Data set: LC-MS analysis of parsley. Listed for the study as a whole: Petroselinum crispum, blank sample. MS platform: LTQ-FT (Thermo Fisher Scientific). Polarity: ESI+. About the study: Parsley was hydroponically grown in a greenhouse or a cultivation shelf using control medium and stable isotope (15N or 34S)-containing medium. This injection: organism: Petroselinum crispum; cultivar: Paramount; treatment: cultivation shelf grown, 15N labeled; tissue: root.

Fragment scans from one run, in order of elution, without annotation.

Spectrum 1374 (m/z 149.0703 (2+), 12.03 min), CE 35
130.9024/100
102.9695/7

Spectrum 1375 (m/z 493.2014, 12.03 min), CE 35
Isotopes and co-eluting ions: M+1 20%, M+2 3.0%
475.4197/5
379.0284/23
377.3140/16
361.2806/17
345.4035/8
265.1657/9
242.2020/25
240.2254/10
148.9640/100

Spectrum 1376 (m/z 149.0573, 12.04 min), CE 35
130.8876/100
102.9222/8

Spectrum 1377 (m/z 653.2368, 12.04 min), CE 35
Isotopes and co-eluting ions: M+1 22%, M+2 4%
556.5462/36
520.2795/52
506.0605/100
408.0029/40
343.1918/30
326.1257/94
324.9597/76

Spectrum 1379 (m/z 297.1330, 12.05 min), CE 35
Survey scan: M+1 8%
281.0764/5
237.0070/4
148.9283/100
134.9778/5
131.0040/5
104.9700/4

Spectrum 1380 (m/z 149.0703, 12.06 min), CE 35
130.8966/100
102.9591/9

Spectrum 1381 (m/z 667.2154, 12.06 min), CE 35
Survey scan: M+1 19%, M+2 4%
649.2911/6
626.5629/4
604.1168/4
577.0722/4
568.8409/30
518.8900/28
517.8110/3
501.1206/4
397.1704/6
367.2015/4
356.8890/9
339.0076/100
324.7909/51
321.0071/100
310.8793/4
296.1429/4
293.1219/4

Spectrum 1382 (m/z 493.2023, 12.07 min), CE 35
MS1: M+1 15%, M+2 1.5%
379.1652/38
361.2217/41
345.2309/3
265.1635/5
149.0249/100

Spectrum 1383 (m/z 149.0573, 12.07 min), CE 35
130.8585/100
102.9584/9

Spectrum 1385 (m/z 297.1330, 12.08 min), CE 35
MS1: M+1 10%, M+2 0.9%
281.0596/12
279.1402/6
237.0156/6
225.0999/6
148.9589/100
135.0476/13
130.9247/7
105.0098/8

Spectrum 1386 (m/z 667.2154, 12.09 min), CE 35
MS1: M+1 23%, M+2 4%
568.9291/10
568.2025/8
519.5685/4
500.9005/9
356.9000/19
339.0046/85
338.3668/11
325.0029/53
323.0942/4
320.9012/100
274.9969/4

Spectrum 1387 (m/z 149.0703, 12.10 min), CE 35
130.9085/100
102.9368/10

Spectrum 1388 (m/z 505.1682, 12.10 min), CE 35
487.2757/57
407.1776/27
309.4332/13
148.9290/100

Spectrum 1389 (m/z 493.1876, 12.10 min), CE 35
379.1017/29
361.1535/23
344.9660/4
183.0394/8
148.9068/100

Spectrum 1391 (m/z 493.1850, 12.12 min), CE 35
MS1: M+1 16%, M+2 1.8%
379.0793/30
361.1265/31
344.9272/4
183.0511/8
148.9268/100

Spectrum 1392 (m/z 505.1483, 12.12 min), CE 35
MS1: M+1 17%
487.0334/21
468.9026/7
403.2546/6
389.2758/18
323.2945/9
313.1234/7
148.9417/100

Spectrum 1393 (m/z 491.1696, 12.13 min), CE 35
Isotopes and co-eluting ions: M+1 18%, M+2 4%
360.2595/32
295.5207/29
148.9302/100

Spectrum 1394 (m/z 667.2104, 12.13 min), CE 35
569.2466/8
519.0195/18
518.3839/10
500.8038/6
482.8036/4
357.1558/5
339.0012/57
338.3628/7
324.8527/44
322.9255/6
320.9431/100
303.0006/4

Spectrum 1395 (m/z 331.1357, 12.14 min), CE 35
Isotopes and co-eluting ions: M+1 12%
313.1895/18
148.9339/100
130.9736/13

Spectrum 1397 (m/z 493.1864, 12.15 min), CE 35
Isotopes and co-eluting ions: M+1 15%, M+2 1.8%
379.1699/32
361.1053/33
344.8218/5
183.0242/11
148.9487/100

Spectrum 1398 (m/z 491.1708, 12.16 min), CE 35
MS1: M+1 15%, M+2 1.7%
334.3900/13
308.9059/11
149.0514/100

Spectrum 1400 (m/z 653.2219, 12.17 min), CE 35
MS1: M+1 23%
635.1602/3
554.9268/13
504.9546/39
504.1675/7
486.9528/44
473.1800/15
433.1141/3
342.9146/18
324.8332/100
320.9298/6
307.0319/5
288.8677/45
287.8724/5
271.0570/7
258.8899/14
222.9606/4

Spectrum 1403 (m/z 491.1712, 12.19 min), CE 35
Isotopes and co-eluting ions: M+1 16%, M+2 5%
322.2839/9
149.0751/100

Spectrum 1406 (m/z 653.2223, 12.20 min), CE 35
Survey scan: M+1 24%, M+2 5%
555.4700/5
552.4442/3
504.9119/16
490.8974/15
486.8587/36
486.1454/9
484.1818/6
473.2108/5
468.7924/6
342.8162/4
338.9272/5
324.9782/100
321.2231/3
306.8875/13
288.9626/35
288.2863/6
270.9468/5
253.0983/5

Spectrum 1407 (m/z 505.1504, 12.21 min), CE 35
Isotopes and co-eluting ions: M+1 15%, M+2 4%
486.9400/6
407.2827/4
388.9250/7
339.0401/9
323.0949/11
305.0845/6
149.0157/100

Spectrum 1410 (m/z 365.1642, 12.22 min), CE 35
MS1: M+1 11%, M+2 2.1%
347.1051/13
308.0853/4
305.0532/36
292.9348/3
284.7408/3
284.0366/6
274.1898/100
234.1672/4
194.1637/4
183.0612/13
131.0303/7

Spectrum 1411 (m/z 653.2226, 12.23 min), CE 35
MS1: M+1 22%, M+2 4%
555.0974/4
504.8530/17
491.0233/35
486.9919/24
486.3722/11
473.0649/10
415.0869/3
342.7845/21
338.9401/5
324.9165/100
310.9288/12
288.8014/36
271.0910/7

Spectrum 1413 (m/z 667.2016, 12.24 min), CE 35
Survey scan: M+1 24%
607.1693/4
569.1279/9
547.1088/6
530.9485/3
518.8776/15
518.2563/3
514.7308/7
500.9333/7
485.1235/8
482.9757/4
481.0611/4
357.0585/3
338.8271/85
325.0518/28
323.0072/3
321.0385/100
285.1409/4
274.8067/4

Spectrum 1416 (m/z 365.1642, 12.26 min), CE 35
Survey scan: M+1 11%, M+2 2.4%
347.6903/5
347.0059/4
305.2789/9
274.1040/100
194.0134/10
185.1203/9
183.0686/22

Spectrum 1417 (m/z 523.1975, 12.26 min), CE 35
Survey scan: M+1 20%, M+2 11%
505.0985/4
486.9212/7
415.6855/4
377.0723/3
343.0909/5
341.1909/18
330.9772/4
324.8889/7
183.0849/41
164.7983/7
149.0115/100

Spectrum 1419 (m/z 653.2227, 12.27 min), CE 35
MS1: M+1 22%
556.4583/10
505.0886/3
492.0910/24
491.0226/98
487.9165/5
486.9119/10
472.5149/4
467.7553/13
450.2169/6
347.6840/5
338.2925/5
324.8180/100
311.1272/21
288.8032/11
276.9984/3
213.0074/4

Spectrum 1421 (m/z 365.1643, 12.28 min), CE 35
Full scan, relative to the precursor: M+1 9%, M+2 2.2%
347.2978/18
305.2794/10
275.7144/6
275.0916/8
274.1593/100
265.2146/3
245.1603/4
203.1375/5
194.0391/6
183.0813/8

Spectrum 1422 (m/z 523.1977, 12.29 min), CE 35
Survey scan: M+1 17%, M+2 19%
505.8567/4
374.7442/5
356.4125/7
340.2996/5
277.2793/8
271.1709/9
270.2417/16
183.1351/18
148.9818/100

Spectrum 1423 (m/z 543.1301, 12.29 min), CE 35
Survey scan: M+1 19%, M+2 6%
381.1016/100
363.1940/12

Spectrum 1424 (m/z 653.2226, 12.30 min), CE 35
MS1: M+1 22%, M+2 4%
504.5259/9
492.0516/24
490.9970/100
481.0167/45
324.8712/81
320.9084/18
311.0557/8

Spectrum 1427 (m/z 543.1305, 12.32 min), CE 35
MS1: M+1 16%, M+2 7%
381.1981/100
363.1567/8

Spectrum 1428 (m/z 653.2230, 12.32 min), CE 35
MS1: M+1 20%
492.1396/11
490.9866/100
487.3610/9
473.0428/11
429.4255/7
342.6995/11
338.9944/3
324.9754/83
311.0946/10
306.8935/4
289.0124/8
271.0679/5

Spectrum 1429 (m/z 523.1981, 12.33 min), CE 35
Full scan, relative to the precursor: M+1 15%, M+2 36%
504.9281/100
428.6658/19
342.9669/87
325.8087/28
325.0829/34
322.9872/28
313.3010/18
299.7029/22
277.0274/15
183.0479/57
149.0787/49

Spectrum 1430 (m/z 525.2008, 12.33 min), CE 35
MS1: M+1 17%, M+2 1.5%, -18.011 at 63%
506.7122/4
444.7973/6
443.9323/100
443.1968/25
434.0560/13
368.8158/6
363.2054/5
353.8063/5
309.1111/5
302.8106/4

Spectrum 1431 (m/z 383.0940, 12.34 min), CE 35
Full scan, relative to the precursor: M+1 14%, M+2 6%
365.0899/43
293.2381/18
292.2242/69
291.1349/96
247.9309/23
221.1378/100
203.0119/51
114.9643/19
